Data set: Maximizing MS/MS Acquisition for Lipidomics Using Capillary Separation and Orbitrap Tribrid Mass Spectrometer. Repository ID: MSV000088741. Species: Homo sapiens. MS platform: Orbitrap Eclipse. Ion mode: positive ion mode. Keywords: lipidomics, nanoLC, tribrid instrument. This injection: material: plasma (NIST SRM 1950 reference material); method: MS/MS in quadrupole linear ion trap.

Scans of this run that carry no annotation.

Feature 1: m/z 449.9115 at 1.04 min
|| mass/charge || Intensity ||
|| 91.0600 || 19 ||
|| 98.9601 || 100 ||
|| 142.9260 || 16 ||
|| 179.1300 || 40 ||
|| 207.0341 || 16 ||
|| 209.0030 || 59 ||
|| 211.0091 || 63 ||
|| 213.0411 || 22 ||
|| 227.2551 || 19 ||
|| 245.1061 || 15 ||
|| 285.0340 || 25 ||
|| 299.2760 || 13 ||
|| 309.7180 || 19 ||
|| 320.6940 || 31 ||
|| 321.1451 || 15 ||
|| 322.0381 || 13 ||
|| 323.1701 || 13 ||
|| 337.3340 || 13 ||
|| 355.1520 || 34 ||
|| 403.8851 || 18 ||
|| 411.7450 || 13 ||
|| 432.6660 || 17 ||

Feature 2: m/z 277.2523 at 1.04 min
|| mass/charge || Intensity ||
|| 95.0870 || 10 ||
|| 98.9930 || 10 ||
|| 104.9300 || 10 ||
|| 109.0261 || 8 ||
|| 123.0050 || 9 ||
|| 133.0071 || 14 ||
|| 137.0321 || 8 ||
|| 151.0240 || 7 ||
|| 157.0140 || 61 ||
|| 159.0520 || 24 ||
|| 164.9991 || 5 ||
|| 171.1060 || 16 ||
|| 173.0771 || 5 ||
|| 177.1640 || 7 ||
|| 179.0850 || 6 ||
|| 182.9570 || 13 ||
|| 203.1060 || 5 ||
|| 217.0660 || 11 ||
|| 219.0430 || 7 ||
|| 221.1430 || 24 ||
|| 235.1190 || 100 ||
|| 259.0651 || 9 ||

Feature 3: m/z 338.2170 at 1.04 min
|| mass/charge || Intensity ||
|| 59.0090 || 51 ||
|| 68.9331 || 12 ||
|| 87.0160 || 27 ||
|| 100.0410 || 11 ||
|| 101.0940 || 100 ||
|| 110.9660 || 31 ||
|| 112.8801 || 9 ||
|| 129.0890 || 8 ||
|| 134.0220 || 10 ||
|| 165.7930 || 11 ||
|| 190.9141 || 12 ||
|| 198.7960 || 9 ||
|| 215.1640 || 17 ||
|| 227.8770 || 10 ||
|| 231.0290 || 12 ||
|| 257.1550 || 13 ||
|| 259.0630 || 16 ||
|| 275.0840 || 13 ||
|| 284.1980 || 9 ||
|| 302.3481 || 10 ||
|| 303.3130 || 8 ||
|| 320.1630 || 10 ||

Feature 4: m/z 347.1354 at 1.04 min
|| mass/charge || Intensity ||
|| 80.9351 || 36 ||
|| 91.0630 || 44 ||
|| 95.0381 || 34 ||
|| 99.0330 || 23 ||
|| 108.0710 || 57 ||
|| 123.0191 || 34 ||
|| 133.1380 || 28 ||
|| 137.1501 || 34 ||
|| 164.9590 || 49 ||
|| 177.0550 || 23 ||
|| 195.2131 || 25 ||
|| 203.0340 || 22 ||
|| 210.7641 || 24 ||
|| 217.0410 || 35 ||
|| 224.0741 || 100 ||
|| 231.1541 || 23 ||
|| 239.0261 || 23 ||
|| 265.1131 || 21 ||
|| 274.9641 || 29 ||
|| 287.0670 || 36 ||
|| 288.9831 || 27 ||
|| 301.0670 || 46 ||

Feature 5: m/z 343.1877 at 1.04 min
|| mass/charge || Intensity ||
|| 56.9320 || 19 ||
|| 64.9770 || 15 ||
|| 68.9310 || 10 ||
|| 73.0310 || 44 ||
|| 75.0471 || 13 ||
|| 91.0031 || 61 ||
|| 93.0590 || 19 ||
|| 96.8871 || 11 ||
|| 99.0570 || 19 ||
|| 100.9731 || 9 ||
|| 105.0040 || 76 ||
|| 123.1380 || 9 ||
|| 133.0471 || 12 ||
|| 139.1820 || 10 ||
|| 162.9990 || 100 ||
|| 164.9571 || 10 ||
|| 189.0750 || 16 ||
|| 202.1700 || 18 ||
|| 220.0740 || 51 ||
|| 307.0751 || 9 ||
|| 325.0730 || 9 ||
|| 327.0520 || 24 ||

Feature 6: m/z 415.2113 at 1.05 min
|| mass/charge || Intensity ||
|| 71.0550 || 29 ||
|| 85.1090 || 13 ||
|| 90.9960 || 47 ||
|| 92.1300 || 16 ||
|| 118.9671 || 100 ||
|| 120.0350 || 76 ||
|| 123.1560 || 9 ||
|| 129.0270 || 31 ||
|| 147.0390 || 55 ||
|| 171.1111 || 13 ||
|| 216.1680 || 40 ||
|| 261.0160 || 12 ||
|| 309.3380 || 11 ||
|| 315.1490 || 16 ||
|| 333.0630 || 11 ||
|| 344.9751 || 23 ||
|| 345.4030 || 36 ||
|| 345.9110 || 56 ||
|| 363.4460 || 11 ||
|| 374.8121 || 11 ||
|| 380.1181 || 10 ||
|| 399.0260 || 10 ||

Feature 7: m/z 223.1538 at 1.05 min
|| mass/charge || Intensity ||
|| 44.9070 || 3 ||
|| 68.9800 || 3 ||
|| 72.9920 || 20 ||
|| 75.0371 || 7 ||
|| 81.0420 || 4 ||
|| 88.9750 || 4 ||
|| 91.0590 || 15 ||
|| 91.9420 || 3 ||
|| 93.0571 || 8 ||
|| 95.0380 || 3 ||
|| 107.0211 || 3 ||
|| 109.1020 || 4 ||
|| 121.0240 || 3 ||
|| 135.0711 || 3 ||
|| 148.9541 || 100 ||
|| 163.1100 || 2 ||
|| 177.1020 || 6 ||
|| 205.0540 || 3 ||
|| 208.9610 || 4 ||

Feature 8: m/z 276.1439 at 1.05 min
|| mass/charge || Intensity ||
|| 81.0990 || 13 ||
|| 123.1320 || 13 ||
|| 125.0730 || 13 ||
|| 126.0110 || 22 ||
|| 134.0481 || 21 ||
|| 139.1130 || 26 ||
|| 150.0321 || 13 ||
|| 168.0840 || 22 ||
|| 182.1570 || 12 ||
|| 185.2200 || 31 ||
|| 198.8740 || 12 ||
|| 202.1700 || 27 ||
|| 203.8450 || 21 ||
|| 204.2270 || 12 ||
|| 215.2041 || 19 ||
|| 216.1350 || 15 ||
|| 218.1190 || 13 ||
|| 222.1230 || 100 ||
|| 233.8360 || 12 ||
|| 234.7750 || 13 ||
|| 252.8741 || 12 ||
|| 258.0070 || 14 ||

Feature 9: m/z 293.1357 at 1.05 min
|| mass/charge || Intensity ||
|| 56.8951 || 16 ||
|| 58.9200 || 19 ||
|| 68.9790 || 7 ||
|| 83.0511 || 3 ||
|| 95.1240 || 5 ||
|| 101.0741 || 100 ||
|| 102.0830 || 3 ||
|| 106.9970 || 4 ||
|| 109.1061 || 4 ||
|| 121.0360 || 6 ||
|| 123.1090 || 10 ||
|| 145.0111 || 7 ||
|| 147.1071 || 3 ||
|| 149.0981 || 12 ||
|| 175.0910 || 4 ||
|| 209.0740 || 3 ||
|| 217.1400 || 3 ||
|| 228.8361 || 4 ||
|| 232.9380 || 3 ||
|| 235.0350 || 3 ||
|| 250.8720 || 3 ||
|| 275.2021 || 3 ||

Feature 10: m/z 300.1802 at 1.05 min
|| mass/charge || Intensity ||
|| 57.0630 || 63 ||
|| 69.0400 || 25 ||
|| 70.9480 || 36 ||
|| 81.0960 || 19 ||
|| 85.0121 || 39 ||
|| 86.0390 || 40 ||
|| 89.1070 || 42 ||
|| 91.0571 || 20 ||
|| 97.0830 || 64 ||
|| 123.0220 || 28 ||
|| 149.0870 || 24 ||
|| 151.0470 || 28 ||
|| 174.9241 || 23 ||
|| 212.9860 || 20 ||
|| 225.9651 || 32 ||
|| 255.0390 || 21 ||
|| 265.1190 || 42 ||
|| 281.9671 || 100 ||
|| 283.0261 || 24 ||
|| 283.8120 || 22 ||
|| 284.1180 || 20 ||
|| 285.9360 || 26 ||

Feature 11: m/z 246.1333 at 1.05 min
|| mass/charge || Intensity ||
|| 55.0040 || 15 ||
|| 57.0140 || 19 ||
|| 58.9380 || 22 ||
|| 69.0540 || 15 ||
|| 86.0970 || 17 ||
|| 91.0360 || 18 ||
|| 95.0340 || 19 ||
|| 109.0760 || 18 ||
|| 121.0190 || 35 ||
|| 135.1390 || 35 ||
|| 144.8720 || 16 ||
|| 148.9480 || 18 ||
|| 151.1290 || 18 ||
|| 159.0671 || 17 ||
|| 163.0460 || 21 ||
|| 173.0130 || 16 ||
|| 187.0540 || 27 ||
|| 189.0961 || 20 ||
|| 204.8450 || 22 ||
|| 218.9590 || 39 ||
|| 224.0610 || 100 ||
|| 229.0770 || 48 ||

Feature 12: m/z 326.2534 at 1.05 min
|| mass/charge || Intensity ||
|| 56.9730 || 30 ||
|| 58.9350 || 100 ||
|| 68.9511 || 9 ||
|| 71.0100 || 17 ||
|| 84.0540 || 6 ||
|| 85.0740 || 15 ||
|| 87.0771 || 7 ||
|| 88.0740 || 11 ||
|| 89.0490 || 17 ||
|| 97.0470 || 9 ||
|| 99.1270 || 7 ||
|| 100.0591 || 11 ||
|| 117.0840 || 19 ||
|| 121.1220 || 23 ||
|| 142.1100 || 5 ||
|| 160.9491 || 5 ||
|| 164.9850 || 14 ||
|| 182.9431 || 28 ||
|| 185.1601 || 6 ||
|| 273.2961 || 9 ||
|| 290.1880 || 8 ||
|| 309.2171 || 10 ||

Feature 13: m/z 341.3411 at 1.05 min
|| mass/charge || Intensity ||
|| 54.9830 || 13 ||
|| 57.0201 || 5 ||
|| 66.9670 || 3 ||
|| 69.0730 || 2 ||
|| 72.9291 || 29 ||
|| 81.0021 || 4 ||
|| 85.1101 || 4 ||
|| 91.0680 || 31 ||
|| 99.0741 || 100 ||
|| 125.0760 || 2 ||
|| 148.9890 || 2 ||
|| 203.0061 || 3 ||
|| 225.2191 || 3 ||
|| 269.1131 || 3 ||
|| 281.2451 || 2 ||
|| 294.8500 || 2 ||
|| 323.1861 || 3 ||
|| 325.0110 || 7 ||

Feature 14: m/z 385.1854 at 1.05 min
|| mass/charge || Intensity ||
|| 72.9521 || 13 ||
|| 73.9820 || 13 ||
|| 91.0191 || 18 ||
|| 98.9530 || 9 ||
|| 149.0560 || 19 ||
|| 149.9700 || 12 ||
|| 166.9290 || 16 ||
|| 167.9760 || 13 ||
|| 218.9190 || 12 ||
|| 221.1340 || 23 ||
|| 222.1690 || 41 ||
|| 225.0081 || 68 ||
|| 225.9861 || 100 ||
|| 227.0190 || 11 ||
|| 227.9440 || 18 ||
|| 239.1180 || 31 ||
|| 239.9861 || 44 ||
|| 244.9470 || 20 ||
|| 296.0830 || 21 ||
|| 298.9280 || 11 ||
|| 299.7540 || 8 ||
|| 300.1620 || 12 ||

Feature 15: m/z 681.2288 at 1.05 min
|| mass/charge || Intensity ||
|| 72.9511 || 25 ||
|| 80.9901 || 14 ||
|| 149.1171 || 21 ||
|| 167.1150 || 25 ||
|| 221.0470 || 37 ||
|| 225.1611 || 100 ||
|| 239.0231 || 68 ||
|| 295.3640 || 14 ||
|| 298.8820 || 44 ||
|| 307.3661 || 14 ||
|| 317.0500 || 15 ||
|| 340.3011 || 13 ||
|| 411.8330 || 13 ||
|| 464.6990 || 16 ||
|| 482.0110 || 27 ||
|| 496.6551 || 13 ||
|| 527.4790 || 25 ||
|| 577.6010 || 14 ||
|| 592.0300 || 27 ||
|| 598.5350 || 15 ||
|| 603.3800 || 14 ||
|| 655.4050 || 24 ||

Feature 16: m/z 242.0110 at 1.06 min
|| mass/charge || Intensity ||
|| 57.0650 || 33 ||
|| 69.0180 || 32 ||
|| 81.0670 || 29 ||
|| 84.9381 || 12 ||
|| 86.0041 || 83 ||
|| 88.0110 || 19 ||
|| 94.9500 || 25 ||
|| 104.9371 || 16 ||
|| 114.1070 || 32 ||
|| 129.9610 || 14 ||
|| 157.9980 || 79 ||
|| 159.9160 || 68 ||
|| 175.8260 || 36 ||
|| 178.0931 || 23 ||
|| 181.9810 || 13 ||
|| 185.9930 || 34 ||
|| 199.9930 || 36 ||
|| 207.1421 || 19 ||
|| 214.1241 || 33 ||
|| 216.0360 || 100 ||
|| 223.8830 || 13 ||
|| 224.2640 || 13 ||

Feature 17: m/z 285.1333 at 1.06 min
|| mass/charge || Intensity ||
|| 54.9530 || 28 ||
|| 57.0050 || 31 ||
|| 63.0470 || 18 ||
|| 71.0660 || 13 ||
|| 81.0671 || 17 ||
|| 85.0040 || 26 ||
|| 88.0380 || 50 ||
|| 88.9950 || 26 ||
|| 99.1210 || 80 ||
|| 109.0760 || 15 ||
|| 112.0980 || 21 ||
|| 124.9910 || 16 ||
|| 142.1190 || 77 ||
|| 143.0970 || 78 ||
|| 144.0620 || 100 ||
|| 159.9220 || 48 ||
|| 160.9870 || 17 ||
|| 169.9070 || 13 ||
|| 213.0930 || 13 ||
|| 215.9581 || 28 ||
|| 244.0570 || 20 ||
|| 268.8290 || 26 ||

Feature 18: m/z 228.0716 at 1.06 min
|| mass/charge || Intensity ||
|| 54.9180 || 100 ||
|| 56.0460 || 52 ||
|| 57.0130 || 20 ||
|| 59.9111 || 24 ||
|| 67.0080 || 8 ||
|| 69.0420 || 8 ||
|| 70.0420 || 8 ||
|| 71.0310 || 8 ||
|| 72.9740 || 17 ||
|| 73.9691 || 6 ||
|| 80.9240 || 5 ||
|| 83.0630 || 46 ||
|| 84.0170 || 27 ||
|| 88.0981 || 15 ||
|| 95.0611 || 17 ||
|| 109.0721 || 12 ||
|| 151.1250 || 5 ||
|| 171.1311 || 5 ||
|| 172.1750 || 8 ||
|| 199.9990 || 12 ||
|| 209.9531 || 12 ||
|| 210.2690 || 5 ||

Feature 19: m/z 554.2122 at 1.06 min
|| mass/charge || Intensity ||
|| 73.0211 || 19 ||
|| 148.9751 || 19 ||
|| 150.9351 || 22 ||
|| 166.8500 || 24 ||
|| 223.0401 || 100 ||
|| 225.9930 || 16 ||
|| 226.9171 || 22 ||
|| 239.0420 || 22 ||
|| 240.9591 || 52 ||
|| 241.2850 || 37 ||
|| 243.0850 || 15 ||
|| 267.0210 || 25 ||
|| 296.9991 || 23 ||
|| 300.9901 || 47 ||
|| 339.1441 || 14 ||
|| 343.9810 || 20 ||
|| 355.0581 || 30 ||
|| 371.0280 || 16 ||
|| 373.2581 || 40 ||
|| 377.1590 || 14 ||
|| 402.0701 || 14 ||
|| 545.3070 || 20 ||

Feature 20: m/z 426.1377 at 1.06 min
|| mass/charge || Intensity ||
|| 64.9830 || 14 ||
|| 70.9510 || 10 ||
|| 99.0240 || 12 ||
|| 100.0191 || 12 ||
|| 101.0230 || 39 ||
|| 141.9321 || 13 ||
|| 164.0851 || 13 ||
|| 182.8271 || 12 ||
|| 210.0970 || 41 ||
|| 228.9830 || 100 ||
|| 243.8430 || 13 ||
|| 254.8440 || 13 ||
|| 267.0700 || 18 ||
|| 271.1070 || 41 ||
|| 282.3551 || 14 ||
|| 337.0280 || 10 ||
|| 343.1860 || 15 ||
|| 348.9970 || 13 ||
|| 366.0370 || 20 ||
|| 402.1680 || 12 ||
|| 408.2570 || 19 ||
|| 409.1691 || 15 ||

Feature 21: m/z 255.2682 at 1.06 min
|| mass/charge || Intensity ||
|| 54.9380 || 25 ||
|| 56.9061 || 100 ||
|| 68.9980 || 55 ||
|| 71.0421 || 34 ||
|| 81.0840 || 19 ||
|| 83.0620 || 33 ||
|| 85.0661 || 26 ||
|| 95.0840 || 36 ||
|| 97.0630 || 40 ||
|| 98.9380 || 26 ||
|| 109.1030 || 40 ||
|| 111.0411 || 41 ||
|| 121.1300 || 29 ||
|| 123.0811 || 30 ||
|| 135.0150 || 19 ||
|| 136.9840 || 48 ||
|| 142.1100 || 45 ||
|| 152.9241 || 19 ||
|| 177.0750 || 21 ||
|| 181.0940 || 25 ||
|| 195.0860 || 20 ||
|| 237.0901 || 39 ||

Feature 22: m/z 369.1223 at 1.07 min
|| mass/charge || Intensity ||
|| 70.9441 || 15 ||
|| 72.9960 || 20 ||
|| 90.9921 || 73 ||
|| 92.0370 || 13 ||
|| 101.0290 || 24 ||
|| 102.0610 || 9 ||
|| 111.0350 || 13 ||
|| 129.0090 || 51 ||
|| 130.0621 || 19 ||
|| 147.0920 || 100 ||
|| 147.9750 || 46 ||
|| 150.9901 || 9 ||
|| 167.0250 || 15 ||
|| 169.0960 || 11 ||
|| 170.0030 || 9 ||
|| 284.9420 || 18 ||
|| 286.0651 || 34 ||
|| 300.0020 || 11 ||
|| 302.1470 || 12 ||
|| 304.0580 || 14 ||
|| 356.0240 || 16 ||
|| 356.3530 || 9 ||

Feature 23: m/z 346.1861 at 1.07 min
|| mass/charge || Intensity ||
|| 87.0501 || 62 ||
|| 96.9451 || 23 ||
|| 99.0950 || 100 ||
|| 108.1030 || 69 ||
|| 123.0930 || 25 ||
|| 127.0660 || 22 ||
|| 129.0610 || 26 ||
|| 140.8340 || 16 ||
|| 204.0400 || 23 ||
|| 204.9330 || 33 ||
|| 207.0690 || 22 ||
|| 222.0970 || 59 ||
|| 223.0260 || 52 ||
|| 234.0080 || 19 ||
|| 256.8250 || 25 ||
|| 257.2731 || 18 ||
|| 271.8130 || 15 ||
|| 275.1750 || 24 ||
|| 290.2070 || 19 ||
|| 310.2580 || 15 ||
|| 318.0461 || 38 ||
|| 328.0581 || 68 ||

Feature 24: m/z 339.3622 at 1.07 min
|| mass/charge || Intensity ||
|| 56.9470 || 100 ||
|| 69.0311 || 48 ||
|| 69.9300 || 30 ||
|| 71.0450 || 37 ||
|| 80.9700 || 23 ||
|| 83.0550 || 57 ||
|| 85.1220 || 31 ||
|| 95.0780 || 41 ||
|| 97.0450 || 83 ||
|| 101.0090 || 21 ||
|| 111.0850 || 36 ||
|| 115.0161 || 46 ||
|| 120.8960 || 42 ||
|| 123.1330 || 56 ||
|| 209.0651 || 22 ||
|| 211.1550 || 21 ||
|| 219.1681 || 44 ||
|| 229.0140 || 27 ||
|| 244.8300 || 25 ||
|| 246.2521 || 21 ||
|| 261.0911 || 21 ||
|| 321.3710 || 66 ||

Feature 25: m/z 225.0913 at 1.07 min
|| mass/charge || Intensity ||
|| 54.9601 || 100 ||
|| 56.9800 || 2 ||
|| 73.0060 || 19 ||
|| 83.0380 || 50 ||
|| 95.0790 || 2 ||
|| 121.0091 || 3 ||
|| 123.1000 || 3 ||
|| 209.1640 || 7 ||

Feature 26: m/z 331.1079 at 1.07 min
|| mass/charge || Intensity ||
|| 55.0140 || 8 ||
|| 70.9310 || 3 ||
|| 72.9660 || 10 ||
|| 81.0380 || 5 ||
|| 86.9920 || 4 ||
|| 91.0231 || 5 ||
|| 92.0340 || 5 ||
|| 98.9560 || 100 ||
|| 108.0641 || 31 ||
|| 108.9031 || 3 ||
|| 117.0110 || 5 ||
|| 123.1321 || 4 ||
|| 128.9921 || 5 ||
|| 160.9690 || 4 ||
|| 174.8071 || 3 ||
|| 176.9531 || 7 ||
|| 214.8621 || 4 ||
|| 228.9011 || 8 ||
|| 240.9300 || 3 ||
|| 270.9731 || 8 ||
|| 276.9720 || 3 ||
|| 313.0050 || 5 ||

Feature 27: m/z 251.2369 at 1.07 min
|| mass/charge || Intensity ||
|| 56.9841 || 13 ||
|| 58.9440 || 100 ||
|| 67.0150 || 3 ||
|| 81.0990 || 3 ||
|| 95.0210 || 13 ||
|| 97.0030 || 3 ||
|| 98.9171 || 21 ||
|| 104.9460 || 3 ||
|| 109.0771 || 4 ||
|| 117.1500 || 4 ||
|| 120.0340 || 5 ||
|| 133.0860 || 3 ||
|| 149.0030 || 30 ||
|| 153.0440 || 8 ||
|| 163.1401 || 3 ||
|| 174.9680 || 5 ||
|| 177.1340 || 5 ||
|| 191.0530 || 5 ||
|| 222.8921 || 3 ||
|| 227.9851 || 4 ||
|| 232.9350 || 7 ||
|| 233.2610 || 6 ||

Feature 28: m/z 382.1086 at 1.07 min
|| mass/charge || Intensity ||
|| 58.9401 || 100 ||
|| 86.0711 || 29 ||
|| 87.0251 || 44 ||
|| 100.8780 || 21 ||
|| 115.0930 || 35 ||
|| 116.9570 || 20 ||
|| 142.0951 || 51 ||
|| 164.0830 || 45 ||
|| 164.8920 || 26 ||
|| 202.7930 || 31 ||
|| 203.1370 || 22 ||
|| 240.9890 || 69 ||
|| 243.8580 || 23 ||
|| 259.0261 || 18 ||
|| 280.1140 || 27 ||
|| 292.9430 || 38 ||
|| 304.1240 || 24 ||
|| 311.2200 || 20 ||
|| 321.9660 || 24 ||
|| 330.3350 || 19 ||
|| 342.0730 || 21 ||
|| 363.9160 || 53 ||

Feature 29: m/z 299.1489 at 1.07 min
|| mass/charge || Intensity ||
|| 44.9361 || 29 ||
|| 56.8980 || 93 ||
|| 70.9730 || 34 ||
|| 73.0630 || 30 ||
|| 80.9670 || 22 ||
|| 83.0261 || 76 ||
|| 85.0350 || 25 ||
|| 95.0140 || 45 ||
|| 108.9651 || 32 ||
|| 111.0701 || 24 ||
|| 113.0140 || 27 ||
|| 151.1350 || 25 ||
|| 161.1580 || 25 ||
|| 184.8610 || 43 ||
|| 227.1431 || 80 ||
|| 229.1130 || 32 ||
|| 243.1421 || 26 ||
|| 253.2311 || 37 ||
|| 263.1750 || 25 ||
|| 280.8110 || 91 ||
|| 281.1260 || 100 ||
|| 283.1620 || 63 ||

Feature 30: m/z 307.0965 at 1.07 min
|| mass/charge || Intensity ||
|| 56.9870 || 46 ||
|| 58.9110 || 31 ||
|| 74.9930 || 11 ||
|| 86.9640 || 6 ||
|| 91.0180 || 27 ||
|| 101.0871 || 100 ||
|| 112.9920 || 8 ||
|| 120.9740 || 41 ||
|| 122.0951 || 23 ||
|| 122.9711 || 10 ||
|| 132.9951 || 7 ||
|| 150.1280 || 11 ||
|| 158.8690 || 7 ||
|| 167.1841 || 8 ||
|| 184.9481 || 8 ||
|| 213.0061 || 12 ||
|| 214.1780 || 17 ||
|| 227.9980 || 10 ||
|| 246.7530 || 7 ||
|| 249.0530 || 17 ||
|| 266.1040 || 7 ||
|| 273.1671 || 13 ||

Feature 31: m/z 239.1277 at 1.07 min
|| mass/charge || Intensity ||
|| 57.0720 || 33 ||
|| 58.9900 || 11 ||
|| 73.0160 || 36 ||
|| 80.9991 || 19 ||
|| 85.1020 || 11 ||
|| 89.0940 || 36 ||
|| 90.9880 || 54 ||
|| 95.1170 || 11 ||
|| 104.9311 || 38 ||
|| 107.1330 || 8 ||
|| 110.9161 || 8 ||
|| 119.0210 || 12 ||
|| 121.0730 || 10 ||
|| 123.0851 || 24 ||
|| 133.1650 || 10 ||
|| 136.9570 || 9 ||
|| 161.1330 || 11 ||
|| 163.0520 || 16 ||
|| 164.9271 || 11 ||
|| 175.1600 || 10 ||
|| 193.0650 || 9 ||
|| 221.1490 || 100 ||

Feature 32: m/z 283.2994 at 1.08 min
|| mass/charge || Intensity ||
|| 54.9330 || 10 ||
|| 88.0820 || 39 ||
|| 142.0311 || 100 ||

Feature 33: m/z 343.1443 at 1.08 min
|| mass/charge || Intensity ||
|| 56.9590 || 31 ||
|| 70.9130 || 11 ||
|| 73.0550 || 30 ||
|| 81.0571 || 17 ||
|| 91.0530 || 72 ||
|| 99.0271 || 25 ||
|| 101.0880 || 13 ||
|| 104.9741 || 88 ||
|| 119.0010 || 10 ||
|| 160.9830 || 13 ||
|| 163.0100 || 93 ||
|| 175.1590 || 11 ||
|| 188.9941 || 9 ||
|| 201.8771 || 24 ||
|| 202.2120 || 10 ||
|| 205.1620 || 8 ||
|| 219.9790 || 88 ||
|| 259.2251 || 8 ||
|| 315.0050 || 16 ||
|| 325.0360 || 17 ||
|| 326.9311 || 32 ||
|| 343.1440 || 100 ||

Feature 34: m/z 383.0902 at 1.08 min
|| mass/charge || Intensity ||
|| 66.9550 || 27 ||
|| 73.0080 || 18 ||
|| 85.1080 || 21 ||
|| 125.9451 || 33 ||
|| 135.0050 || 18 ||
|| 165.0630 || 23 ||
|| 213.0700 || 24 ||
|| 215.9671 || 34 ||
|| 241.8751 || 100 ||
|| 259.9101 || 23 ||
|| 264.8981 || 41 ||
|| 268.2281 || 21 ||
|| 270.9750 || 23 ||
|| 293.0511 || 38 ||
|| 325.0100 || 21 ||
|| 326.9550 || 52 ||
|| 327.2620 || 22 ||
|| 337.2241 || 19 ||
|| 338.8231 || 21 ||
|| 355.1320 || 18 ||
|| 358.1350 || 20 ||
|| 365.1920 || 36 ||

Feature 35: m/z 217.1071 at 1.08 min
|| mass/charge || Intensity ||
|| 76.9840 || 18 ||
|| 95.0001 || 100 ||
|| 105.0490 || 15 ||
|| 140.9510 || 34 ||

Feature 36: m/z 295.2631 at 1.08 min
|| mass/charge || Intensity ||
|| 56.9451 || 8 ||
|| 73.0020 || 21 ||
|| 91.0630 || 23 ||
|| 225.0381 || 100 ||
|| 226.9651 || 15 ||

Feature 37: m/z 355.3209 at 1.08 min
|| mass/charge || Intensity ||
|| 56.9470 || 5 ||
|| 58.9560 || 2 ||
|| 66.9240 || 3 ||
|| 70.9730 || 3 ||
|| 73.0301 || 75 ||
|| 75.0010 || 2 ||
|| 83.0050 || 3 ||
|| 90.9400 || 62 ||
|| 92.9810 || 2 ||
|| 99.0710 || 3 ||
|| 137.1270 || 2 ||
|| 198.8210 || 2 ||
|| 266.9601 || 3 ||
|| 268.9411 || 12 ||
|| 284.9880 || 100 ||

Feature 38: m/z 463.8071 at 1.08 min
|| mass/charge || Intensity ||
|| 65.0451 || 4 ||
|| 73.0250 || 12 ||
|| 125.1240 || 4 ||
|| 149.0530 || 5 ||
|| 151.0370 || 4 ||
|| 167.0571 || 7 ||
|| 210.2520 || 4 ||
|| 225.1130 || 6 ||
|| 259.7870 || 4 ||
|| 299.8070 || 6 ||
|| 342.9211 || 8 ||
|| 344.8890 || 8 ||
|| 359.0421 || 26 ||
|| 359.9660 || 9 ||
|| 360.9701 || 100 ||
|| 408.0270 || 11 ||
|| 425.3360 || 4 ||
|| 425.8210 || 12 ||
|| 431.1620 || 30 ||
|| 436.1840 || 4 ||
|| 443.5141 || 4 ||
|| 447.1701 || 4 ||

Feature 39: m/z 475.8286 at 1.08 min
|| mass/charge || Intensity ||
|| 73.0211 || 16 ||
|| 91.0790 || 11 ||
|| 149.0170 || 61 ||
|| 167.0610 || 47 ||
|| 169.0181 || 2 ||
|| 210.1491 || 4 ||
|| 221.0320 || 69 ||
|| 223.2120 || 4 ||
|| 225.0641 || 78 ||
|| 226.7461 || 7 ||
|| 227.0990 || 15 ||
|| 239.0500 || 100 ||
|| 281.0181 || 16 ||
|| 285.0231 || 3 ||
|| 295.1430 || 75 ||
|| 298.3270 || 4 ||
|| 298.9790 || 67 ||
|| 313.1380 || 11 ||
|| 354.9570 || 4 ||
|| 355.2690 || 9 ||
|| 369.1581 || 56 ||
|| 429.9250 || 3 ||

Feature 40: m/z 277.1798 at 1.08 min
|| mass/charge || Intensity ||
|| 54.9620 || 6 ||
|| 56.9480 || 31 ||
|| 59.9780 || 100 ||
|| 100.9890 || 9 ||
|| 107.1340 || 5 ||
|| 108.0850 || 13 ||
|| 120.0140 || 7 ||
|| 135.1060 || 7 ||
|| 156.9650 || 6 ||
|| 157.8390 || 8 ||
|| 159.1480 || 14 ||
|| 171.1250 || 7 ||
|| 184.1490 || 8 ||
|| 213.1980 || 7 ||
|| 219.1051 || 13 ||
|| 219.8961 || 13 ||
|| 222.0900 || 7 ||
|| 224.9520 || 5 ||
|| 232.1230 || 9 ||
|| 233.1020 || 7 ||
|| 236.2470 || 28 ||
|| 260.8820 || 7 ||

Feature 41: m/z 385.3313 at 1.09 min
|| mass/charge || Intensity ||
|| 73.0360 || 8 ||
|| 91.0041 || 21 ||
|| 99.0330 || 23 ||
|| 149.0540 || 17 ||
|| 160.0290 || 2 ||
|| 167.0341 || 16 ||
|| 221.0121 || 37 ||
|| 225.0990 || 100 ||
|| 225.9080 || 2 ||
|| 226.9621 || 16 ||
|| 239.1120 || 44 ||
|| 243.8831 || 2 ||
|| 281.0231 || 3 ||
|| 283.0580 || 3 ||
|| 295.0700 || 13 ||
|| 298.9630 || 19 ||
|| 313.0691 || 4 ||

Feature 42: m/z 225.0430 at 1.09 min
|| mass/charge || Intensity ||
|| 55.0401 || 100 ||
|| 56.9641 || 2 ||
|| 68.9970 || 2 ||
|| 73.0171 || 20 ||
|| 83.0820 || 52 ||
|| 90.9420 || 2 ||
|| 95.1040 || 3 ||
|| 107.0040 || 2 ||
|| 109.0141 || 2 ||
|| 121.0340 || 3 ||
|| 123.0400 || 4 ||
|| 209.1991 || 7 ||

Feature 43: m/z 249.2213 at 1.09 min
|| mass/charge || Intensity ||
|| 56.9380 || 48 ||
|| 58.9860 || 23 ||
|| 81.0111 || 15 ||
|| 93.0990 || 10 ||
|| 95.1301 || 19 ||
|| 105.0811 || 12 ||
|| 107.1100 || 11 ||
|| 118.1300 || 46 ||
|| 121.0800 || 10 ||
|| 133.1170 || 19 ||
|| 135.1721 || 10 ||
|| 137.0591 || 16 ||
|| 147.1280 || 18 ||
|| 149.0191 || 12 ||
|| 151.0420 || 11 ||
|| 160.1150 || 10 ||
|| 161.0930 || 100 ||
|| 174.9951 || 12 ||
|| 193.1420 || 77 ||
|| 203.1191 || 12 ||
|| 212.9340 || 11 ||
|| 231.1260 || 24 ||

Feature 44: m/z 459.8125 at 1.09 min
|| mass/charge || Intensity ||
|| 148.9900 || 24 ||
|| 166.9421 || 44 ||
|| 168.0840 || 22 ||
|| 209.1150 || 17 ||
|| 221.0581 || 52 ||
|| 222.1061 || 44 ||
|| 225.1130 || 100 ||
|| 226.0710 || 41 ||
|| 226.9140 || 15 ||
|| 227.2440 || 21 ||
|| 239.0690 || 55 ||
|| 239.7741 || 36 ||
|| 240.1230 || 46 ||
|| 282.0610 || 21 ||
|| 296.1350 || 28 ||
|| 299.0301 || 32 ||
|| 300.0050 || 54 ||
|| 368.9831 || 24 ||
|| 370.0130 || 30 ||
|| 421.7450 || 18 ||
|| 439.2410 || 17 ||
|| 439.7121 || 31 ||

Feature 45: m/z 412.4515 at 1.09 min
|| mass/charge || Intensity ||
|| 56.9750 || 43 ||
|| 58.9260 || 100 ||
|| 70.9740 || 13 ||
|| 83.0650 || 23 ||
|| 87.0010 || 52 ||
|| 95.1100 || 12 ||
|| 100.0910 || 58 ||
|| 133.0900 || 11 ||
|| 183.0391 || 18 ||
|| 201.9950 || 22 ||
|| 209.2070 || 14 ||
|| 210.0900 || 17 ||
|| 221.1521 || 14 ||
|| 264.2480 || 20 ||
|| 268.2440 || 28 ||
|| 289.1240 || 16 ||
|| 296.1121 || 20 ||
|| 326.9600 || 11 ||
|| 327.6520 || 19 ||
|| 328.0680 || 21 ||
|| 356.6550 || 12 ||
|| 370.1071 || 25 ||

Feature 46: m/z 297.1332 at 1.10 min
|| mass/charge || Intensity ||
|| 54.8981 || 74 ||
|| 56.9480 || 24 ||
|| 69.0790 || 11 ||
|| 70.9660 || 7 ||
|| 73.0740 || 28 ||
|| 74.0490 || 5 ||
|| 75.0940 || 7 ||
|| 81.0870 || 40 ||
|| 83.0550 || 6 ||
|| 85.0320 || 8 ||
|| 91.0890 || 29 ||
|| 92.9091 || 10 ||
|| 111.1300 || 5 ||
|| 133.0590 || 6 ||
|| 225.0730 || 42 ||
|| 226.1060 || 16 ||
|| 227.0290 || 100 ||
|| 228.7800 || 9 ||
|| 229.0900 || 8 ||
|| 279.0460 || 5 ||
|| 281.2840 || 8 ||
|| 282.9401 || 12 ||

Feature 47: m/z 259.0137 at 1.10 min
|| mass/charge || Intensity ||
|| 44.9750 || 19 ||
|| 56.9491 || 28 ||
|| 68.9160 || 19 ||
|| 81.1010 || 26 ||
|| 95.0420 || 42 ||
|| 98.9831 || 100 ||
|| 101.0380 || 50 ||
|| 105.0880 || 28 ||
|| 111.0390 || 65 ||
|| 120.9660 || 27 ||
|| 128.9261 || 63 ||
|| 147.0400 || 24 ||
|| 149.0490 || 23 ||
|| 156.9650 || 39 ||
|| 158.9641 || 85 ||
|| 160.9070 || 28 ||
|| 167.0151 || 53 ||
|| 174.9441 || 26 ||
|| 182.9500 || 26 ||
|| 213.0010 || 84 ||
|| 214.9850 || 85 ||
|| 241.0290 || 21 ||

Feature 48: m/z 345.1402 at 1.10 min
|| mass/charge || Intensity ||
|| 56.9640 || 4 ||
|| 64.9230 || 3 ||
|| 68.9810 || 3 ||
|| 97.1300 || 2 ||
|| 100.8921 || 2 ||
|| 111.0630 || 3 ||
|| 135.1270 || 2 ||
|| 149.0191 || 2 ||
|| 155.1921 || 2 ||
|| 163.1080 || 4 ||
|| 204.0060 || 30 ||
|| 221.0000 || 3 ||
|| 222.1021 || 100 ||
|| 232.7811 || 2 ||
|| 236.8730 || 2 ||
|| 254.9281 || 6 ||
|| 285.1230 || 4 ||
|| 286.7381 || 3 ||
|| 309.2780 || 3 ||
|| 327.3400 || 7 ||
|| 328.8021 || 3 ||

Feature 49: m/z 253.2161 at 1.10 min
|| mass/charge || Intensity ||
|| 56.9380 || 53 ||
|| 69.0520 || 28 ||
|| 71.0850 || 15 ||
|| 81.0200 || 29 ||
|| 85.0250 || 12 ||
|| 95.0640 || 28 ||
|| 97.0070 || 29 ||
|| 99.0130 || 100 ||
|| 107.0270 || 16 ||
|| 109.0730 || 35 ||
|| 120.9940 || 15 ||
|| 123.0850 || 47 ||
|| 137.1371 || 32 ||
|| 141.0420 || 72 ||
|| 149.0281 || 16 ||
|| 159.0320 || 18 ||
|| 161.1230 || 16 ||
|| 175.1561 || 13 ||
|| 179.0320 || 48 ||
|| 197.0590 || 89 ||
|| 224.9540 || 13 ||
|| 235.1610 || 25 ||

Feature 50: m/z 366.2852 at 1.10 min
|| mass/charge || Intensity ||
|| 56.9470 || 100 ||
|| 58.9400 || 27 ||
|| 88.0030 || 7 ||
|| 97.1220 || 8 ||
|| 99.0820 || 17 ||
|| 101.0761 || 49 ||
|| 114.9760 || 28 ||
|| 117.0021 || 9 ||
|| 123.1670 || 6 ||
|| 147.0640 || 10 ||
|| 156.9201 || 32 ||
|| 159.0271 || 6 ||
|| 160.9200 || 8 ||
|| 225.0111 || 16 ||
|| 237.7770 || 10 ||
|| 260.0490 || 6 ||
|| 282.0231 || 9 ||
|| 287.8860 || 8 ||
|| 310.2040 || 6 ||
|| 319.0670 || 7 ||
|| 347.9250 || 10 ||
|| 362.8490 || 7 ||

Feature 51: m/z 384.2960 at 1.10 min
|| mass/charge || Intensity ||
|| 56.9560 || 24 ||
|| 58.9841 || 100 ||
|| 70.9540 || 13 ||
|| 83.0930 || 8 ||
|| 88.0260 || 19 ||
|| 100.0420 || 9 ||
|| 100.8921 || 9 ||
|| 117.0610 || 13 ||
|| 123.0980 || 17 ||
|| 142.1140 || 7 ||
|| 165.0690 || 9 ||
|| 184.0260 || 8 ||
|| 185.9850 || 10 ||
|| 263.1461 || 21 ||
|| 267.0150 || 9 ||
|| 283.1880 || 9 ||
|| 294.7370 || 13 ||
|| 310.0480 || 13 ||
|| 320.9901 || 10 ||
|| 327.8881 || 12 ||
|| 366.0181 || 8 ||
|| 367.3751 || 43 ||

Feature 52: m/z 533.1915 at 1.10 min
|| mass/charge || Intensity ||
|| 149.0521 || 35 ||
|| 150.0730 || 24 ||
|| 166.8951 || 41 ||
|| 177.0161 || 10 ||
|| 221.1080 || 70 ||
|| 221.9930 || 29 ||
|| 225.0430 || 71 ||
|| 226.1611 || 38 ||
|| 226.8440 || 10 ||
|| 227.1640 || 12 ||
|| 238.9801 || 100 ||
|| 239.7610 || 16 ||
|| 240.1070 || 42 ||
|| 240.8181 || 13 ||
|| 281.0090 || 12 ||
|| 295.1450 || 10 ||
|| 296.1141 || 28 ||
|| 299.0250 || 37 ||
|| 299.8881 || 28 ||
|| 370.2280 || 27 ||
|| 444.1230 || 11 ||
|| 478.2060 || 12 ||

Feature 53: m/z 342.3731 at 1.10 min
|| mass/charge || Intensity ||
|| 56.9720 || 27 ||
|| 70.9350 || 14 ||
|| 72.9900 || 44 ||
|| 74.1061 || 20 ||
|| 91.0140 || 19 ||
|| 98.9940 || 100 ||
|| 99.9600 || 43 ||
|| 107.1071 || 7 ||
|| 142.1210 || 9 ||
|| 150.9440 || 7 ||
|| 201.1421 || 7 ||
|| 202.1530 || 11 ||
|| 218.2410 || 7 ||
|| 264.8540 || 6 ||
|| 267.9830 || 6 ||
|| 270.1610 || 20 ||
|| 271.3300 || 10 ||
|| 272.0930 || 14 ||
|| 283.0981 || 7 ||
|| 288.9810 || 15 ||
|| 326.0300 || 10 ||
|| 332.9091 || 6 ||

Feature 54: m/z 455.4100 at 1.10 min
|| mass/charge || Intensity ||
|| 69.9471 || 44 ||
|| 114.0820 || 31 ||
|| 122.9790 || 72 ||
|| 131.1560 || 32 ||
|| 165.1131 || 38 ||
|| 182.1490 || 43 ||
|| 184.8311 || 70 ||
|| 186.0960 || 33 ||
|| 209.0050 || 57 ||
|| 212.9851 || 51 ||
|| 230.9480 || 36 ||
|| 231.2520 || 87 ||
|| 273.2960 || 33 ||
|| 290.8761 || 45 ||
|| 306.8860 || 100 ||
|| 308.2420 || 36 ||
|| 335.4011 || 70 ||
|| 351.3441 || 45 ||
|| 361.9791 || 59 ||
|| 378.8771 || 65 ||
|| 383.1400 || 83 ||
|| 401.9631 || 80 ||

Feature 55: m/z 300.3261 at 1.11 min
|| mass/charge || Intensity ||
|| 56.9920 || 100 ||
|| 58.0000 || 24 ||
|| 58.9600 || 21 ||
|| 68.8950 || 46 ||
|| 70.0110 || 21 ||
|| 71.0330 || 22 ||
|| 86.0711 || 21 ||
|| 89.0181 || 63 ||
|| 109.1300 || 29 ||
|| 109.9551 || 34 ||
|| 111.0260 || 27 ||
|| 123.1540 || 31 ||
|| 133.0190 || 32 ||
|| 135.0830 || 27 ||
|| 141.1031 || 43 ||
|| 171.0080 || 25 ||
|| 202.0160 || 49 ||
|| 220.0630 || 22 ||
|| 222.1360 || 23 ||
|| 259.0810 || 22 ||
|| 282.1730 || 20 ||
|| 283.2810 || 28 ||

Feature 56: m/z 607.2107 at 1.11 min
|| mass/charge || Intensity ||
|| 91.0710 || 25 ||
|| 148.9230 || 33 ||
|| 167.0400 || 54 ||
|| 221.0671 || 47 ||
|| 222.1720 || 66 ||
|| 222.9140 || 22 ||
|| 224.9800 || 100 ||
|| 227.9151 || 25 ||
|| 239.1550 || 64 ||
|| 239.9960 || 25 ||
|| 282.0150 || 22 ||
|| 296.3701 || 27 ||
|| 299.0650 || 22 ||
|| 336.1490 || 24 ||
|| 344.9881 || 29 ||
|| 355.8621 || 26 ||
|| 389.3000 || 27 ||
|| 449.4011 || 67 ||
|| 490.0040 || 26 ||
|| 500.5420 || 27 ||
|| 505.1390 || 35 ||
|| 572.3020 || 25 ||

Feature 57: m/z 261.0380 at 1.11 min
|| mass/charge || Intensity ||
|| 54.9290 || 31 ||
|| 56.9220 || 50 ||
|| 68.9960 || 45 ||
|| 70.9010 || 51 ||
|| 80.8900 || 26 ||
|| 95.0580 || 39 ||
|| 97.0360 || 32 ||
|| 109.0800 || 52 ||
|| 112.8690 || 39 ||
|| 121.0440 || 34 ||
|| 123.0120 || 26 ||
|| 132.0110 || 38 ||
|| 149.0460 || 53 ||
|| 154.9750 || 26 ||
|| 159.0110 || 35 ||
|| 160.0370 || 27 ||
|| 161.0390 || 28 ||
|| 163.0320 || 49 ||
|| 203.0660 || 35 ||
|| 215.1631 || 74 ||
|| 219.0330 || 45 ||
|| 243.0551 || 100 ||

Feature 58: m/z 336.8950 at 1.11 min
|| mass/charge || Intensity ||
|| 54.9750 || 33 ||
|| 59.0510 || 60 ||
|| 66.8911 || 33 ||
|| 80.9371 || 49 ||
|| 87.0661 || 85 ||
|| 120.0700 || 29 ||
|| 123.0871 || 39 ||
|| 132.9950 || 34 ||
|| 147.0171 || 49 ||
|| 169.0551 || 45 ||
|| 184.8741 || 100 ||
|| 200.9930 || 44 ||
|| 208.1060 || 33 ||
|| 212.7570 || 31 ||
|| 227.1140 || 29 ||
|| 263.7890 || 37 ||
|| 267.3300 || 42 ||
|| 272.7970 || 35 ||
|| 286.8621 || 44 ||
|| 291.0820 || 69 ||
|| 309.1230 || 37 ||
|| 318.9640 || 83 ||

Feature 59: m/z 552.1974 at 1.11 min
|| mass/charge || Intensity ||
|| 148.9851 || 28 ||
|| 166.9660 || 30 ||
|| 168.9130 || 10 ||
|| 221.0500 || 77 ||
|| 222.1080 || 34 ||
|| 223.1530 || 58 ||
|| 225.1420 || 47 ||
|| 226.0251 || 27 ||
|| 226.9841 || 34 ||
|| 239.0851 || 100 ||
|| 240.0440 || 43 ||
|| 241.0311 || 77 ||
|| 295.0450 || 29 ||
|| 296.1550 || 13 ||
|| 297.0850 || 39 ||
|| 299.0480 || 40 ||
|| 300.0920 || 19 ||
|| 301.0171 || 43 ||
|| 355.0150 || 20 ||
|| 357.0110 || 11 ||
|| 370.2041 || 11 ||
|| 371.0790 || 60 ||

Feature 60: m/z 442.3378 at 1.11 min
|| mass/charge || Intensity ||
|| 58.9200 || 98 ||
|| 99.0801 || 100 ||
|| 100.0491 || 22 ||
|| 117.0350 || 42 ||
|| 128.8350 || 17 ||
|| 136.9170 || 16 ||
|| 140.9090 || 19 ||
|| 159.1551 || 22 ||
|| 192.9270 || 24 ||
|| 205.7980 || 18 ||
|| 207.1810 || 17 ||
|| 285.0760 || 35 ||
|| 291.8800 || 16 ||
|| 301.2431 || 19 ||
|| 335.2171 || 24 ||
|| 352.8520 || 22 ||
|| 353.2191 || 21 ||
|| 371.3480 || 20 ||
|| 375.9850 || 19 ||
|| 389.3690 || 47 ||
|| 395.0730 || 21 ||
|| 425.5031 || 18 ||
